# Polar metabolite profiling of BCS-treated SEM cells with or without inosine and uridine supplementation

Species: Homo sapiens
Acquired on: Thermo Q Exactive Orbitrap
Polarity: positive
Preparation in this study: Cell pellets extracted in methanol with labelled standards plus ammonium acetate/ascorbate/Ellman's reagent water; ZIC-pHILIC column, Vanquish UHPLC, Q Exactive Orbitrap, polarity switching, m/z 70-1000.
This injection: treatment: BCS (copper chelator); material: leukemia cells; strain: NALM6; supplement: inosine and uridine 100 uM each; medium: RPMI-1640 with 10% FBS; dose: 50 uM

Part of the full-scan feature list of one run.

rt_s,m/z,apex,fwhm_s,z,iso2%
583,184.066,4.1e5,19,-,-
583,90.091,2.9e5,110,-,-
583,368.081,2.2e5,66,-,-
583,438.220,8.3e4,10,-,-
583,200.184,8.3e4,14,-,-
583,183.029,7.9e4,7,-,-
585,442.118,1.8e5,24,-,-
585,442.099,1.7e5,35,-,-
585,142.948,1.4e5,23,-,-
585,112.050,1.2e5,28,-,-
585,261.037,1.2e5,26,-,-
585,155.107,9.1e4,16,-,-
586,315.174,1.1e5,20,-,-
586,424.089,9.7e4,20,-,-
587,324.058,5.3e5,16,-,-
587,319.063,4.4e5,50,-,-
587,214.032,2.5e5,19,-,-
587,478.062,1.5e5,14,-,-
587,247.042,1.2e5,27,-,-
587,389.129,1.0e5,13,-,-
588,447.066,9.4e5,13,1,-
588,213.098,9.1e5,184,-,-
588,329.061,7.3e5,19,-,-
588,369.053,5.0e5,13,1,-
588,285.094,2.7e5,223,-,-
588,273.071,2.0e5,20,-,-
588,346.087,1.6e5,23,-,-
588,460.109,1.1e5,15,-,-
588,137.071,8.7e4,10,-,-
589,232.042,7.2e5,24,-,-
589,317.047,5.1e5,15,-,-
589,244.079,3.4e5,12,-,-
589,230.027,2.2e5,16,-,-
589,223.075,1.9e5,16,-,-
589,234.077,1.9e5,46,-,-
589,192.987,1.6e5,15,-,-
589,198.097,1.4e5,16,-,-
589,139.055,8.6e4,9,-,-
589,436.108,8.4e4,23,-,-
589,245.027,8.4e4,10,-,-
